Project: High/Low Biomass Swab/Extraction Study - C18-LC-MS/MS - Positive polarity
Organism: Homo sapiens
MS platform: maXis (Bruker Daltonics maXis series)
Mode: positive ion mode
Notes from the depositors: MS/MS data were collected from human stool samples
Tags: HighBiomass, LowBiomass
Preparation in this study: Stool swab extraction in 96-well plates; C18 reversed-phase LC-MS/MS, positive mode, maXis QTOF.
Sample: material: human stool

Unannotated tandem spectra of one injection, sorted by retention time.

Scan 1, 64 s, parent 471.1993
strong (>30%): 261.107 337.107
medium (5-30%): 150.061 175.034 187.049 211.055 233.077 234.087 235.084 238.074 245.061 255.042 262.108 265.142 267.052 267.130 310.921 351.000 352.152 389.076 397.141 425.147

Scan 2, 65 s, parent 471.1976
strong (>30%): 233.077 261.111 262.115 337.103 338.112
medium (5-30%): 190.063 199.061 211.029 216.061 217.114 235.087 263.122 271.054 295.079 297.026 337.150 338.142 354.870 370.069 399.077 404.997 411.093

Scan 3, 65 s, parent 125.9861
strong (>30%): 84.017 84.048 84.960 92.055 97.066 100.028 108.041

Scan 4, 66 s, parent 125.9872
strong (>30%): 83.048 84.960 96.085 97.990 99.042 115.043 116.000 124.054

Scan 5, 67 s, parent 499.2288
strong (>30%): 261.109 337.107 365.135
medium (5-30%): 157.080 169.018 189.050 233.073 235.089 245.054 247.016 259.099 265.145 271.034 291.151 302.063 306.001 313.095 323.080 328.073 358.207 365.187 367.140

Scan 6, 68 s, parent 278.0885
strong (>30%): 98.973 123.040 129.030 141.086 144.106 185.927 189.042 191.063 198.100 200.077 203.181 205.089 207.036 212.070 212.942 213.110 215.027 219.055 226.066 256.922 259.065 268.083

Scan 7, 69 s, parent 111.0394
strong (>30%): 78.003 87.004 88.022 97.032 99.015
weak (<5%): 80.897

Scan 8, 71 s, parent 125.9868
strong (>30%): 81.033 81.069 84.959 107.082 109.064 109.102 114.022 116.017

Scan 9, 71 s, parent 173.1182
strong (>30%): 97.991 99.023 106.035 107.085 109.100 110.005 113.056 114.092 115.075 115.968 119.061 119.083 133.029 137.090 144.099 149.986 150.014 152.058 153.047 153.075 155.073 155.098

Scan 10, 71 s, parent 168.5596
strong (>30%): 98.955 99.025 99.042 105.029 105.978 106.042 107.092 123.042 123.130 126.961 127.975 133.022 133.065 139.983 141.053 141.091 144.027 149.962 151.955 158.967 163.794 166.059

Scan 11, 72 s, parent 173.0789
strong (>30%): 95.088 97.066 105.034 114.090 114.858 125.102 127.082 130.126 132.004 138.103 139.053 142.063 143.996 150.014 151.064 152.058 152.974 153.960 155.069 155.106 161.065 173.079

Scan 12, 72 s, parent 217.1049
strong (>30%): 86.105 102.095 105.035 123.080 137.137 143.091 149.074 154.989 157.082 159.095 160.991 176.954 178.996 187.060 187.128 188.015 199.098 200.002 200.075 201.114 205.029 217.107

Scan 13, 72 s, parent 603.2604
strong (>30%): 261.108 365.137 367.146 409.048 514.970
medium (5-30%): 235.996 263.016 292.210 315.128 338.110 339.112 358.919 364.124 365.240 373.106 381.094 389.076 401.077 426.021 460.100 525.947 533.047

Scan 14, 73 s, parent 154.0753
strong (>30%): 93.067 95.087 99.044 104.002 109.102 112.007 113.045 127.057 129.046 136.104 136.835 137.060 137.113 139.041 145.019 147.035 154.072
medium (5-30%): 97.993

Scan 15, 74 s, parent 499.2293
strong (>30%): 149.061 155.039 158.089 163.014 167.072 252.073 258.093 261.114 262.113 285.063 303.180 328.041 337.107 338.106 346.030 365.133 381.094 403.678 442.426 455.307 460.151 494.315

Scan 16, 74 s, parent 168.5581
strong (>30%): 102.019 105.034 106.044 109.033 115.037 116.961 116.980 121.850 122.016 123.080 125.057 126.031 126.950 133.047 139.979 144.954 149.967 151.078 151.965 156.033 157.053 167.044

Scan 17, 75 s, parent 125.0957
strong (>30%): 84.068 84.959 88.027 96.015 104.030 107.082 112.026 113.034 116.030 125.093
medium (5-30%): 84.040 96.032

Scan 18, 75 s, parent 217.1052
strong (>30%): 83.086 105.033 173.053 200.075 213.973 217.106
medium (5-30%): 83.016 113.062 136.052 145.065 151.952 158.083 159.974 161.098 172.098 182.111 184.108 186.046 191.007 195.046 196.003 197.008

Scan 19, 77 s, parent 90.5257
strong (>30%): 79.017 88.022
medium (5-30%): 79.519 82.410 90.524

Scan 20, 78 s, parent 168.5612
strong (>30%): 100.957 105.038 105.976 121.992 125.064 128.018 136.046 139.041 139.074 141.051 144.961 144.998 147.054 150.039 151.071 151.096 151.115 154.999 155.988 157.055 164.956 165.987

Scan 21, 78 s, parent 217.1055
strong (>30%): 84.962 105.032 157.083 160.989 166.048 194.954 195.049 204.060 217.104
medium (5-30%): 91.055 100.969 126.040 133.038 155.031 174.994 176.940 179.014 184.107 192.022 198.081 198.963 200.126

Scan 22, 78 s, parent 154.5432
strong (>30%): 86.969 87.031 94.075 100.997 105.031 109.066 111.081 112.047 113.969 115.120 119.033 119.083 127.055 131.974 134.983 136.110 137.018 137.060 140.004 140.054 145.017

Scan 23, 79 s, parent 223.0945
strong (>30%): 93.074 107.084 119.959 141.959 159.000 159.100 165.092 167.082 176.980 178.048 179.020 186.910 193.070 197.097 203.944 208.058 211.037 213.084 223.091
medium (5-30%): 97.097 186.937 196.013

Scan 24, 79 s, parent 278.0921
strong (>30%): 125.104 149.023 177.054 180.965 191.058 209.070 211.135 219.055 227.117 237.072 268.077
medium (5-30%): 145.098 154.831 175.026 199.067 209.132 210.965 220.059 220.089 236.032 249.061 259.062

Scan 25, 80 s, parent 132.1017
strong (>30%): 82.026 88.012 113.057 113.138 113.941 113.966 114.062 132.100
medium (5-30%): 115.079

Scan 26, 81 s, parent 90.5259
strong (>30%): 81.521 88.021
medium (5-30%): 79.462 81.542

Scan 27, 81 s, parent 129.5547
strong (>30%): 81.867 83.083 98.030 99.947 109.039 111.060 111.075 112.085 114.043 117.063 118.046 127.050
medium (5-30%): 109.994

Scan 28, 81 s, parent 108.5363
strong (>30%): 87.006 89.024 95.952

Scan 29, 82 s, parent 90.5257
strong (>30%): 79.019 88.023
medium (5-30%): 82.675 85.527 88.790 90.528

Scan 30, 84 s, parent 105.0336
strong (>30%): 96.052 105.035
medium (5-30%): 77.040

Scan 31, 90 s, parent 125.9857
strong (>30%): 84.960 84.974 92.055 107.084 115.024
medium (5-30%): 78.993 84.084 92.984 102.969 108.084

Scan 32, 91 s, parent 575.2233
strong (>30%): 261.108 337.104 365.133
medium (5-30%): 249.070 261.152 262.030 283.029 285.026 307.080 329.858 338.108 341.243 354.836 380.031 391.043 397.094 412.901 444.968 466.099 494.169 498.088 527.219

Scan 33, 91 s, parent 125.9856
strong (>30%): 83.051 84.960 91.050 97.007 97.062 102.969 107.086 110.979 111.077 113.983 115.028 115.045

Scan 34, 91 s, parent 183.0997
strong (>30%): 183.100
medium (5-30%): 97.969 123.049 125.062 141.961 159.971 165.089
weak (<5%): 81.074 93.924 98.067 98.969 110.128 122.881 124.118 130.046 134.976 142.975 161.977 175.044 177.980 181.018 181.037

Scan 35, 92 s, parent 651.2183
strong (>30%): 337.105
medium (5-30%): 338.109 339.112 400.401 479.587
weak (<5%): 105.039 198.148 229.071 234.136 240.109 318.075 325.159 335.086 338.194 341.107 369.031 387.849 417.097 442.367 472.335 508.095 535.975

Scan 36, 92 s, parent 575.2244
strong (>30%): 261.109 337.105 365.136
medium (5-30%): 112.096 185.080 223.024 253.046 262.115 311.907 325.199 329.111 330.035 338.103 359.107 391.130 393.047 431.913 449.024 477.573 514.546 538.897 552.099

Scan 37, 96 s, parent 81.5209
strong (>30%): 79.020

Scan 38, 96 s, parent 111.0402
strong (>30%): 79.016 82.074 88.024 93.069 97.032 100.032

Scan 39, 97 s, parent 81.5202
strong (>30%): 79.017

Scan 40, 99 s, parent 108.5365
strong (>30%): 97.515 98.513
medium (5-30%): 88.022 98.020 100.231

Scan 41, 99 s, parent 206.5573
strong (>30%): 105.035 106.038 113.962 118.061 120.050 127.071 146.972 147.030 147.122 149.088 153.052 159.100 165.066 176.069 177.099 178.998 183.000 184.988 186.090 187.095 188.071 188.097

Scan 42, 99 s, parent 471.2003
strong (>30%): 261.111 331.069 337.106 410.165 429.998
medium (5-30%): 97.099 159.030 160.999 195.031 205.033 209.061 233.080 267.163 291.029 309.139 324.923 329.043 345.243 349.047 357.094 441.089 456.321

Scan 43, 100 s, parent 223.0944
strong (>30%): 97.971 101.025 141.964 143.977 152.016 159.999 162.993 163.075 165.058 175.998 177.936 179.795 186.055 187.079 194.088 196.027 197.044 199.067 202.071 203.079 219.055 223.096

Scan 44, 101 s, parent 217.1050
strong (>30%): 105.035 158.081 178.999 183.100 195.050 217.107
medium (5-30%): 97.991 106.017 109.039 130.964 154.092 158.102 160.992 163.072 171.004 174.958 176.933 186.087 197.013 197.038 204.058 211.208

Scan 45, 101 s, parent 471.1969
strong (>30%): 233.078 261.110 337.108
medium (5-30%): 96.060 159.088 160.993 198.871 243.098 261.194 267.146 270.076 279.109 296.193 303.139 309.017 331.229 338.112 341.162 354.237 364.344 443.966 455.973

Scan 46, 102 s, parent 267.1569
strong (>30%): 267.156
medium (5-30%): 85.101 93.065 122.104 135.908 137.060 162.010 168.997 170.996 181.031 181.122 191.067 209.063 209.119 211.046 216.052 216.139 230.096 239.155 244.047 248.130 249.144

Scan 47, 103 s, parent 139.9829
strong (>30%): 139.982
medium (5-30%): 81.072 82.028 91.033 95.086 97.067 98.957 104.886 106.965 108.960 109.039 111.075 112.075 113.096 116.965 119.100 121.035 121.968 122.063 126.959 137.032 138.050

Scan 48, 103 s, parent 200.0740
strong (>30%): 91.053 92.057 95.051 97.097 103.075 119.061 121.096 127.077 151.147 155.017 156.022 157.053 158.965 159.971 165.125 168.073 170.059 179.036 183.137 186.011 190.071 200.076

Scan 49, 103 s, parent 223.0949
strong (>30%): 223.093
medium (5-30%): 105.034 107.049 119.002 128.990 129.987 141.956 143.105 182.071 182.990 184.988 188.913 189.124 193.939 194.072 198.951 199.084 200.013 203.039 205.064
weak (<5%): 171.066 199.977

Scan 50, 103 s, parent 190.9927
strong (>30%): 149.965 167.046 167.977
medium (5-30%): 84.960 105.032 106.087 125.990 127.075 130.091 131.091 135.050 143.998 146.046 150.964 151.037 155.071 163.113 168.006 168.979 173.098 179.044 185.050

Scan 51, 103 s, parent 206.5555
strong (>30%): 169.088 178.999 195.045
medium (5-30%): 79.020 101.059 105.037 106.035 121.102 123.079 146.057 147.969 149.098 160.075 160.994 164.041 166.002 175.076 180.011 193.057 194.995 197.010 201.007

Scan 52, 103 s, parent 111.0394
strong (>30%): 83.048 88.023 88.059 91.031 96.005 97.030
medium (5-30%): 102.031

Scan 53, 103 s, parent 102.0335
strong (>30%): 79.016 88.023 97.029 100.031
medium (5-30%): 80.938 84.958 89.114 96.995 97.045

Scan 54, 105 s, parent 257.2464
strong (>30%): 89.062 91.052 95.080 99.044 105.036 111.079 111.113 117.099 123.080 123.115 134.070 143.108 163.075 176.056 193.153 200.078 205.164 216.192 217.070 217.938 248.094 257.243

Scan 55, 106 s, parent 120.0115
strong (>30%): 84.969 97.029 97.993 99.027 120.013

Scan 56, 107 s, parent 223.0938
strong (>30%): 119.088 130.121 141.962 152.082 178.999 182.987 185.050 195.081 209.035 223.095
medium (5-30%): 135.084 139.062 139.964 161.133 179.920 181.926 183.078 188.119 198.952 204.924 207.047 213.081

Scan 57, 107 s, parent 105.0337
strong (>30%): 90.533 105.034

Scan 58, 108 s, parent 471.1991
strong (>30%): 261.109
medium (5-30%): 142.013 163.077 163.967 182.049 200.069 221.001 225.060 233.080 245.064 263.116 283.022 287.086 307.927 309.202 337.106 351.138 366.149 389.060 422.969 449.054 452.147

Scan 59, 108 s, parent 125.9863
strong (>30%): 79.016 81.071 84.959 97.070 102.967 102.987 109.063 111.042 125.984
medium (5-30%): 97.027 97.097 107.129

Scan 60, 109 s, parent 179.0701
strong (>30%): 97.994 101.099 105.037 115.013 116.000 123.044 134.086 147.040 150.061 151.879 155.044 155.988 157.051 159.946 159.966 164.994 171.079 173.047
medium (5-30%): 133.024 162.005
